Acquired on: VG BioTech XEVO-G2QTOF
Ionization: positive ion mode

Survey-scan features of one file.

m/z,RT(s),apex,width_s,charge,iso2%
880.585,49,9.3e2,1,-,-
462.772,49,7.2e2,2,-,-
1050.481,49,6.3e2,1,1,72
1216.426,49,5.6e2,1,-,-
1046.518,49,5.3e2,1,-,-
1049.484,49,4.8e2,1,-,-
1472.266,49,4.7e2,1,-,-
1092.461,49,4.6e2,1,-,-
1138.422,49,6.8e2,1,1,59
1136.424,49,6.6e2,1,-,-
1046.488,49,5.7e2,1,-,-
794.619,50,1.1e3,1,-,-
550.686,50,8.1e2,1,-,-
543.741,50,6.4e2,1,-,-
796.628,50,5.1e2,1,-,-
965.521,50,4.9e2,1,-,-
800.573,50,1.3e3,1,-,-
968.491,50,8.5e2,1,-,-
802.562,50,6.8e2,1,-,-
1220.388,50,5.7e2,1,-,-
718.592,50,5.5e2,1,-,-
1136.410,50,4.6e2,1,1,-
1304.339,50,4.6e2,1,1,-
1052.447,50,6.7e2,1,1,-
1222.384,50,5.5e2,1,1,-
884.541,50,1.0e3,1,1,101
970.494,50,9.1e2,1,-,-
888.533,50,4.7e2,1,-,-
890.503,50,4.5e2,1,-,-
265.920,50,4.4e2,1,-,-
211.084,50,6.4e2,1,-,-
968.520,50,4.5e2,2,-,-
298.801,50,1.1e3,1,-,-
806.527,50,7.5e2,1,-,-
216.838,50,4.6e2,2,-,-
390.910,50,7.6e2,1,-,-
331.872,50,6.0e2,1,-,-
638.614,50,5.6e2,1,-,-
470.686,50,9.3e2,1,-,-
306.952,50,6.9e2,1,-,-
554.650,50,5.1e2,1,-,-
183.961,51,6.5e2,1,-,-
465.040,51,6.0e2,1,-,-
236.079,51,1.0e3,2,-,-
421.793,51,7.2e2,1,-,-
396.868,51,5.4e2,1,-,-
114.895,51,4.5e2,1,-,-
388.719,51,1.1e3,1,-,-
383.835,51,7.5e2,1,-,-
112.896,51,6.8e2,1,-,-
462.652,51,4.4e2,0,-,-
175.118,51,1.2e3,1,-,-
167.021,51,9.6e2,1,-,-
209.957,51,7.2e2,1,-,-
198.122,51,7.0e2,1,-,-
286.775,51,5.9e2,1,-,-
522.645,51,5.0e2,1,-,-
106.049,51,4.3e2,1,-,-
222.029,51,4.3e2,1,-,-
350.763,51,7.4e2,1,-,-
198.125,51,6.6e2,1,-,-
171.017,51,6.2e2,1,-,-
342.108,51,4.6e2,0,-,-
286.138,51,5.7e2,1,-,-
304.151,51,1.4e3,1,-,-
446.731,51,9.0e2,1,-,-
160.096,51,8.5e2,1,-,-
484.697,51,7.4e2,1,-,-
176.883,51,7.1e2,2,-,-
176.091,51,7.0e2,2,-,-
231.136,51,5.9e2,1,-,-
133.058,51,5.6e2,1,-,-
106.050,51,5.4e2,1,-,-
312.808,51,8.3e2,1,-,-
516.999,51,6.0e2,1,-,-
309.058,52,9.3e2,2,-,-
373.031,52,7.0e2,1,-,-
249.039,52,4.4e2,1,-,-
279.047,52,9.9e2,2,-,-
116.034,52,6.5e2,2,-,-
223.970,52,4.6e2,1,-,-
186.016,52,1.1e3,2,-,-
120.065,52,7.7e2,3,-,-
81.033,52,7.4e2,1,1,-
181.070,52,8.0e2,1,-,-
231.131,52,5.7e2,1,-,-
160.094,52,7.7e2,1,-,-
335.071,52,6.9e2,1,-,-
394.981,52,4.6e2,1,-,-
109.028,52,1.2e3,2,-,-
134.081,53,7.9e2,2,1,-
115.087,53,5.2e2,2,-,-
223.974,53,5.1e2,2,-,-
162.112,53,1.2e3,3,1,-
222.020,53,6.6e2,2,-,-
159.076,53,6.7e2,2,-,-
357.026,53,1.1e3,3,-,-
149.044,54,4.9e2,2,-,-
145.052,54,5.7e2,1,-,-
455.117,54,1.3e3,2,1,-
249.037,55,1.2e3,2,-,-
302.025,55,6.7e2,1,-,-
161.093,55,6.0e2,1,-,-
98.984,55,8.6e2,4,-,-
166.085,55,6.0e2,1,-,-
174.075,55,5.7e2,1,-,-
102.054,55,5.2e2,1,-,-
173.021,55,6.4e2,3,-,-
351.075,55,5.2e2,0,-,-
544.144,56,5.3e2,1,-,-
263.016,56,1.0e3,2,-,-
135.065,56,5.1e2,3,-,-
161.097,56,4.6e2,1,-,-
476.160,56,6.0e2,4,1,-
458.175,56,6.5e2,1,-,-
158.112,56,4.8e2,1,-,-
87.043,56,4.5e2,2,-,-
837.129,56,4.3e2,3,1,-
139.039,56,9.2e2,3,-,-
652.228,56,7.1e2,1,1,-
261.038,56,1.3e3,4,-,-
705.185,56,6.8e2,2,-,-
287.084,56,4.5e2,2,-,-
351.071,56,1.3e3,1,-,-
161.092,56,6.8e2,1,-,-
285.117,56,5.8e2,2,-,-
738.136,56,4.7e2,1,-,-
541.144,56,4.5e2,3,-,-
287.102,56,4.3e2,1,-,-
558.083,56,6.9e2,1,-,-
189.041,56,5.6e2,2,-,-
123.065,56,4.4e2,1,-,-
187.108,56,1.1e3,2,-,-
157.049,56,9.6e2,4,1,-
153.075,56,8.3e2,2,-,-
458.192,56,5.5e2,2,-,-
252.087,56,5.5e2,1,-,-
271.080,56,5.5e2,1,-,-
70.066,56,5.1e2,1,-,-
141.017,56,4.6e2,2,-,-
525.669,56,4.5e2,2,-,-
337.090,57,1.3e3,1,-,-
545.136,57,4.9e2,3,-,-
944.309,57,4.7e2,3,-,-
685.241,57,4.3e2,1,-,-
264.070,57,4.3e2,1,-,-
272.112,57,6.1e2,2,-,-
251.140,57,5.9e2,2,-,-
278.120,57,5.4e2,2,-,-
275.065,57,5.4e2,1,-,-
168.064,57,4.7e2,2,-,-
150.076,57,4.5e2,1,-,-
256.081,57,1.4e3,1,-,-
109.028,57,1.2e3,3,-,-
199.063,57,1.0e3,3,-,-
111.044,57,9.8e2,3,-,-
186.076,57,9.4e2,2,-,-
133.143,57,7.8e2,1,-,-
101.060,57,7.1e2,3,-,-
182.083,57,6.8e2,1,-,-
458.184,57,5.2e2,1,-,-
350.146,57,4.9e2,1,-,-
523.191,57,4.7e2,1,-,-
253.070,57,4.4e2,2,-,-
99.043,57,1.1e3,3,-,-
157.014,57,6.3e2,4,-,-
117.057,57,4.7e2,1,-,-
171.112,57,4.6e2,1,-,-
294.191,57,1.4e3,3,-,-
115.039,57,1.2e3,3,-,-
146.118,57,6.7e2,1,-,-
205.119,57,6.3e2,3,-,-
299.135,57,6.2e2,2,-,-
230.152,57,5.9e2,1,-,-
146.092,57,5.6e2,1,-,-
251.138,57,5.5e2,1,-,-
269.148,57,5.3e2,2,-,-
466.200,57,4.4e2,1,-,-
344.133,57,1.2e3,2,-,-
129.054,57,1.2e3,3,-,-
576.100,57,8.3e2,4,-,-
279.047,57,6.8e2,2,-,-
363.074,57,6.2e2,1,-,-
295.104,57,5.6e2,2,-,-
217.120,57,4.7e2,2,-,-
738.155,57,1.3e3,2,-,-
275.071,57,7.8e2,1,-,-
117.054,57,6.7e2,3,-,-
174.111,57,6.2e2,1,-,-
505.174,57,5.9e2,1,-,-
133.050,57,5.2e2,2,-,-
414.045,57,5.0e2,2,-,-
645.156,57,4.6e2,1,-,-
264.075,57,4.5e2,1,-,-
307.089,57,1.3e3,1,-,-
69.034,57,1.1e3,3,-,-
137.081,57,7.0e2,3,-,-
361.130,57,5.0e2,2,-,-
222.082,57,4.6e2,1,-,-
200.164,58,1.2e3,2,-,-
